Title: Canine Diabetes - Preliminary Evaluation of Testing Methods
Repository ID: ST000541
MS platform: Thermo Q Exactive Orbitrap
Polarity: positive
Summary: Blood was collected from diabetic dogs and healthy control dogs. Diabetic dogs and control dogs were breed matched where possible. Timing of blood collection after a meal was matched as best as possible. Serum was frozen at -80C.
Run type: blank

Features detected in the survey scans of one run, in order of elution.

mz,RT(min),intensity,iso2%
84.0637,12.98,4.4e5,-
233.1894,12.99,3.6e5,-
111.0513,12.99,1.9e5,-
184.4850,12.99,1.2e5,-
441.3607,13.00,8.9e4,-
291.2522,13.00,1.3e5,-
227.2001,13.00,9.5e4,-
223.1688,13.00,6.0e4,-
70.0124,13.00,1.8e5,-
84.0576,13.00,6.1e4,-
440.3573,13.01,3.4e5,-
110.9903,13.03,2.0e5,-
102.0064,13.03,9.8e4,-
92.0064,13.03,8.1e4,-
399.2630,13.03,6.0e4,-
259.1897,13.03,2.9e5,-
99.0138,13.03,1.8e5,-
530.3233,13.03,1.5e5,-
70.0125,13.04,2.1e5,-
111.9874,13.04,7.7e4,-
197.1896,13.05,2.0e5,-
84.0576,13.05,7.6e4,-
396.3311,13.05,4.1e5,-
379.3039,13.05,9.4e4,-
411.2625,13.05,1.9e5,-
401.2864,13.05,1.7e5,-
112.0491,13.05,8.8e4,-
269.2085,13.06,8.3e4,-
88.5089,13.06,1.1e5,-
90.0085,13.06,9.0e4,-
111.1426,13.06,8.5e4,-
110.8995,13.07,6.6e4,-
97.5144,13.08,2.4e5,-
445.3130,13.08,6.7e4,-
91.0084,13.08,2.4e5,-
111.0508,13.08,2.2e5,-
110.0507,13.08,6.0e4,-
92.5032,13.09,1.8e5,-
70.9910,13.09,1.2e5,-
528.4098,13.09,8.3e4,-
